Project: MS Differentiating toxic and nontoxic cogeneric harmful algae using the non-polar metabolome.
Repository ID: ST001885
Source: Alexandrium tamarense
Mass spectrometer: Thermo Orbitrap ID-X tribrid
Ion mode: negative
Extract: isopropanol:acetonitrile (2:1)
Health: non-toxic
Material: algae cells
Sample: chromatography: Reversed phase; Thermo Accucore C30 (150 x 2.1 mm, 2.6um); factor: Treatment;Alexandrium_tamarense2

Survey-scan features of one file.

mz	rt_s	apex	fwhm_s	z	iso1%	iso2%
750.633	224	2.8e5	9	-	-	-
805.656	224	2.8e5	11	-	-	-
791.677	224	2.6e5	11	1	64	-
763.609	224	2.5e5	13	1	58	-
703.624	224	2.5e5	10	-	-	-
173.435	224	2.5e5	11	-	-	-
863.698	224	2.3e5	8	1	54	-
777.625	224	2.3e5	10	-	-	-
721.562	224	2.2e5	9	-	-	-
821.688	224	2.1e5	10	1	55	-
807.636	224	2.0e5	11	1	76	-
705.567	224	2.0e5	10	-	-	-
749.667	224	2.0e5	8	-	-	-
655.507	224	1.9e5	11	-	-	-
849.719	224	1.8e5	11	-	-	-
736.654	224	1.6e5	10	-	-	-
822.655	224	1.6e5	12	-	-	-
493.463	224	1.6e5	12	-	-	-
355.019	224	1.5e5	6	-	-	-
819.709	224	1.4e5	10	-	-	-
850.686	224	1.4e5	10	-	-	-
842.579	224	1.2e6	6	1	45	14
793.511	224	1.1e6	4	1	55	14
439.416	224	1.1e6	10	1	32	-
819.574	224	1.0e6	4	1	53	-
677.609	224	4.9e5	9	-	-	-
649.614	224	4.2e5	11	-	-	-
807.672	224	3.9e5	10	-	-	-
967.508	224	2.6e5	4	-	-	-
664.596	224	2.5e5	10	-	-	-
665.609	224	2.3e5	9	-	-	-
624.565	224	2.3e5	10	-	-	-
723.578	224	2.2e5	11	-	-	-
695.619	224	2.0e5	8	-	-	-
877.714	224	1.7e5	11	-	-	-
709.526	224	1.6e5	6	-	-	-
703.588	224	1.5e5	11	-	-	-
731.619	224	1.4e5	8	-	-	-
819.527	225	1.1e6	3	1	49	16
751.646	225	3.6e5	10	-	-	-
715.500	225	3.5e5	5	1	51	-
345.104	225	1.6e5	10	-	-	-
891.730	225	1.6e5	10	-	-	-
689.572	225	1.4e5	10	-	-	-
507.443	225	1.3e6	4	1	32	-
649.577	225	8.8e5	10	1	56	-
794.506	225	7.0e5	5	1	28	-
635.453	225	6.4e5	4	1	43	-
688.516	225	4.4e5	3	1	47	-
647.537	225	3.9e5	4	1	36	-
693.471	225	3.2e5	4	1	50	-
789.516	225	2.6e5	3	1	37	-
816.519	225	2.5e5	4	-	-	-
737.667	225	1.6e5	13	-	-	-
859.667	226	2.0e5	7	1	72	-
693.640	226	1.7e5	6	-	-	-
607.567	227	9.5e5	3	1	27	-
649.468	227	9.0e5	6	-	-	-
453.432	227	5.3e5	4	1	42	-
698.468	227	3.4e5	2	-	-	-
679.624	227	3.1e5	11	1	55	-
593.551	227	3.0e5	6	-	-	-
776.545	227	2.4e5	4	1	31	-
765.516	227	2.2e5	4	1	54	-
906.632	227	2.1e5	4	1	54	-
748.498	227	2.0e5	3	-	-	-
536.478	227	1.6e5	10	-	-	-
467.447	227	1.6e5	3	-	-	-
634.505	227	1.6e5	3	-	-	-
411.348	227	1.5e5	2	-	-	-
655.458	227	3.5e5	2	1	36	-
1455.055	228	2.4e5	3	1	99	-
1760.196	228	1.5e5	2	-	-	-
912.582	228	4.9e5	9	1	70	-
1898.249	229	1.7e5	4	1	83	-
834.567	230	5.2e5	6	1	57	40
785.567	230	1.7e5	3	1	48	-
1519.089	231	2.4e5	4	1	94	54
784.574	232	2.6e5	6	-	-	-
1544.160	232	1.8e5	4	1	131	48
1607.172	232	8.0e5	7	1	110	56
716.487	232	2.2e5	6	-	-	-
784.559	232	1.5e5	2	-	-	-
1505.071	233	1.1e6	3	1	101	66
668.493	234	1.1e6	7	1	44	-
746.506	234	4.1e5	10	-	-	-
846.529	234	3.3e5	6	1	76	-
551.469	234	2.9e5	7	-	-	-
899.605	234	1.5e5	3	-	-	-
688.516	234	1.2e6	3	1	51	10
671.510	234	4.6e5	4	1	43	-
1365.949	234	3.9e5	3	1	110	47
997.519	234	3.7e5	3	1	62	-
727.516	234	2.7e5	3	1	41	-
825.531	234	2.4e5	4	1	51	-
649.614	234	2.1e5	10	-	-	-
481.427	235	1.1e6	6	1	37	-
551.506	235	9.8e5	4	1	36	8
521.459	235	8.0e5	4	1	41	-
649.577	235	7.6e5	11	-	-	-
649.468	235	7.0e5	4	1	38	-
983.503	235	6.8e5	3	1	79	30
621.546	235	6.7e5	10	1	45	-
870.610	235	6.7e5	4	1	57	23
748.484	235	6.5e5	3	-	-	-
679.588	235	6.2e5	10	1	45	-
605.551	235	4.9e5	11	1	46	-
607.530	235	4.0e5	10	-	-	-
451.416	235	3.8e5	3	1	29	-
677.572	235	3.7e5	10	1	58	-
521.495	235	3.4e5	5	-	-	-
972.627	235	3.2e5	4	1	55	-
802.561	235	2.4e5	7	-	-	-
736.618	235	2.2e5	4	-	-	-
805.657	235	2.2e5	4	-	-	-
738.532	235	1.9e5	2	-	-	-
539.469	235	1.9e5	10	-	-	-
793.559	235	1.8e5	6	1	45	-
747.614	235	1.8e5	6	1	65	-
751.609	235	1.7e5	10	-	-	-
507.443	235	1.6e5	5	-	-	-
635.525	235	1.6e5	10	-	-	-
695.445	235	1.6e5	2	-	-	-
849.683	235	1.4e5	10	1	82	-
635.562	235	1.3e6	9	1	47	10
623.562	235	1.2e6	10	1	46	-
586.484	235	5.8e5	4	1	40	-
439.416	235	4.6e5	6	1	28	-
609.546	235	3.8e5	10	-	-	-
749.630	235	3.8e5	10	1	51	-
577.520	235	3.0e5	4	-	-	-
709.599	235	2.9e5	10	-	-	-
453.432	235	2.8e5	9	-	-	-
695.619	235	2.6e5	10	-	-	-
721.599	235	2.5e5	10	-	-	-
523.511	235	2.5e5	4	1	48	-
735.651	235	2.4e5	4	-	-	-
765.625	235	2.4e5	10	1	57	-
707.583	235	2.3e5	10	-	-	-
736.492	235	2.1e5	3	-	-	-
633.546	235	2.0e5	10	1	45	-
765.483	235	1.8e5	4	-	-	-
893.575	235	1.8e5	5	-	-	-
737.630	235	1.8e5	6	1	66	-
773.561	235	1.8e5	4	-	-	-
875.562	235	1.7e5	6	1	56	-
666.576	235	1.4e5	12	-	-	-
763.609	235	1.4e5	10	-	-	-
591.535	236	3.1e5	4	1	48	-
679.624	236	2.6e5	3	1	50	-
563.504	236	2.4e5	11	-	-	-
617.551	236	2.1e5	10	-	-	-
723.615	236	2.1e5	10	-	-	-
791.641	236	1.8e5	11	1	53	-
663.557	236	1.7e5	10	1	48	-
808.676	236	1.7e5	46	-	-	-
835.667	236	1.6e5	11	-	-	-
819.672	236	1.6e5	6	-	-	-
648.565	236	1.5e5	4	-	-	-
669.450	236	1.4e5	13	-	-	-
638.500	237	3.4e5	4	1	30	-
1615.129	237	1.9e5	3	-	-	-
1014.516	237	1.9e5	4	-	-	-
649.541	237	1.7e5	5	-	-	-
1624.114	237	1.7e5	3	1	65	-
1013.514	237	1.7e5	5	-	-	-
772.558	237	2.9e5	4	-	-	-
674.476	237	2.7e5	4	-	-	-
231.932	237	1.6e5	10	-	-	-
622.460	237	1.5e5	3	-	-	-
1560.026	237	1.4e5	2	1	112	-
745.503	238	1.2e6	8	-	-	-
883.519	238	5.2e5	6	1	52	-
1632.072	238	4.2e5	3	1	112	72
862.626	238	2.8e5	4	1	48	-
1433.001	238	2.8e5	3	1	72	-
996.658	238	4.0e5	4	1	79	25
871.558	238	2.1e5	5	1	61	-
173.436	238	1.6e5	3	-	-	-
610.549	239	1.6e5	11	-	-	-
967.508	239	5.4e5	6	1	77	26
1040.902	239	4.6e5	3	1	62	-
650.581	239	4.1e5	10	-	-	-
745.541	239	3.9e5	5	1	42	-
1066.917	239	3.8e5	4	1	64	-
1239.971	239	3.5e5	3	1	69	36
705.604	239	3.0e5	11	1	47	-
772.513	239	2.9e5	6	1	64	-
651.484	239	2.8e5	7	1	34	-
705.531	239	2.7e5	9	1	51	-
580.502	239	1.5e5	10	-	-	-
565.520	240	7.7e5	10	1	48	-
790.561	240	5.6e5	4	1	43	-
583.414	240	3.8e5	4	-	-	-
651.557	240	3.5e5	10	1	54	-
694.607	240	3.5e5	11	1	26	-
771.518	240	2.7e5	3	-	-	-
807.793	240	2.2e5	3	-	-	-
633.582	240	2.2e5	9	-	-	-
467.448	240	2.1e5	6	-	-	-
